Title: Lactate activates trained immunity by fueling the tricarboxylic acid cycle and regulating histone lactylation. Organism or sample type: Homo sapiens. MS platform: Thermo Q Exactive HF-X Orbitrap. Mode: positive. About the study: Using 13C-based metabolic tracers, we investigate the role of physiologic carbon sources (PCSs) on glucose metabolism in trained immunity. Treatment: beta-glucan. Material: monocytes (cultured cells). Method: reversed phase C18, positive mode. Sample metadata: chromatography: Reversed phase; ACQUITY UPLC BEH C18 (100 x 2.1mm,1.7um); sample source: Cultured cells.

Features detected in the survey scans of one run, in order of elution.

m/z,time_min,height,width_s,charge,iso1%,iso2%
148.973,9.69,8.0e3,23,-,-,-
155.081,9.69,6.9e3,16,-,-,-
75.056,9.69,6.4e3,20,-,-,-
101.509,9.69,5.9e3,16,-,-,-
86.973,9.69,5.4e3,12,-,-,-
139.039,9.69,4.3e3,13,-,-,-
74.060,9.72,4.3e5,13,-,-,-
131.961,9.72,2.0e5,8,-,-,-
136.954,9.72,1.9e5,8,-,-,-
90.091,9.72,1.4e5,14,-,-,-
113.096,9.72,1.0e5,21,-,-,-
151.096,9.72,7.0e4,19,-,-,-
88.953,9.72,3.4e4,13,-,-,-
143.070,9.72,2.7e4,12,-,-,-
120.089,9.72,2.5e4,8,-,-,-
116.948,9.72,2.4e4,12,-,-,-
149.012,9.72,1.9e4,8,-,-,-
107.070,9.72,1.8e4,10,-,-,-
157.083,9.72,1.5e4,7,-,-,-
100.014,9.72,1.3e4,12,-,-,-
120.065,9.72,7.5e3,27,-,-,-
134.962,9.72,6.4e3,8,-,-,-
120.959,9.72,6.3e3,10,-,-,-
138.091,9.72,6.2e3,9,-,-,-
95.085,9.75,3.1e5,5,-,-,-
91.054,9.75,1.1e5,10,-,-,-
135.117,9.75,9.5e4,5,1,9,-
149.132,9.75,9.4e4,7,-,-,-
121.101,9.75,9.0e4,10,-,-,-
106.086,9.75,7.9e4,8,-,-,-
87.025,9.75,7.0e4,8,-,-,-
107.086,9.75,6.7e4,10,-,-,-
133.101,9.75,5.7e4,10,-,-,-
153.091,9.75,5.0e4,8,-,-,-
117.070,9.75,3.8e4,5,-,-,-
111.080,9.75,3.5e4,17,-,-,-
147.117,9.75,3.4e4,8,-,-,-
128.107,9.75,3.0e4,10,-,-,-
147.080,9.75,2.6e4,8,-,-,-
145.101,9.75,2.6e4,4,-,-,-
88.039,9.75,1.2e4,17,-,-,-
133.086,9.75,1.1e4,10,-,-,-
101.166,9.75,8.4e3,19,-,-,-
70.048,9.75,6.3e3,9,-,-,-
152.107,9.75,5.5e3,15,-,-,-
93.070,9.77,1.2e5,7,-,-,-
105.070,9.77,5.3e4,8,-,-,-
131.086,9.77,3.4e4,9,-,-,-
77.039,9.77,2.3e4,8,-,-,-
156.138,9.77,1.9e4,9,-,-,-
94.041,9.77,1.7e4,9,-,-,-
159.117,9.77,1.2e4,5,-,-,-
87.306,9.77,6.0e3,11,-,-,-
109.101,9.78,4.1e5,6,1,9,-
123.117,9.78,1.7e5,6,1,6,-
137.132,9.78,1.0e5,4,1,15,-
79.054,9.78,9.5e4,7,-,-,-
135.117,9.78,5.9e4,6,1,15,-
85.101,9.78,2.0e4,3,-,-,-
71.086,9.78,8.9e3,5,-,-,-
73.070,9.78,8.8e3,14,-,-,-
139.050,9.78,8.0e3,33,-,-,-
84.089,9.78,7.2e3,8,-,-,-
115.063,9.78,5.7e3,15,-,-,-
140.068,9.79,1.2e5,12,1,6,-
151.148,9.79,5.3e4,4,-,-,-
149.096,9.79,2.9e4,7,-,-,-
150.112,9.81,3.5e5,12,1,6,-
89.060,9.81,1.8e5,7,-,-,-
113.096,9.81,1.4e5,27,-,-,-
136.048,9.81,9.8e4,12,-,-,-
127.112,9.81,9.0e4,3,-,-,-
122.081,9.81,6.8e4,8,-,-,-
73.064,9.81,3.3e4,10,-,-,-
132.077,9.81,1.2e4,14,-,-,-
85.040,9.81,7.7e3,5,-,-,-
159.100,9.81,6.8e3,8,-,-,-
131.118,9.81,5.7e3,10,-,-,-
106.086,9.82,1.1e5,5,-,-,-
111.117,9.82,1.0e5,4,1,9,-
83.086,9.82,9.2e4,9,-,-,-
132.102,9.82,6.8e4,117,-,-,-
139.112,9.82,4.4e4,7,-,-,-
157.122,9.82,3.9e4,5,-,-,-
129.091,9.82,3.7e4,5,-,-,-
155.107,9.82,3.4e4,14,-,-,-
143.107,9.82,3.4e4,5,-,-,-
125.132,9.82,2.4e4,5,-,-,-
136.062,9.82,1.8e4,5,-,-,-
96.044,9.82,1.5e4,5,-,-,-
137.046,9.82,1.5e4,12,-,-,-
128.082,9.82,1.3e4,21,-,-,-
134.071,9.82,6.4e3,12,-,-,-
97.101,9.84,1.2e5,9,1,9,-
97.065,9.84,5.2e4,14,-,-,-
137.096,9.84,2.9e4,5,-,-,-
87.085,9.84,2.7e4,7,-,-,-
117.074,9.84,5.5e3,14,-,-,-
134.081,9.84,5.3e3,12,-,-,-
72.081,9.87,6.2e4,4,-,-,-
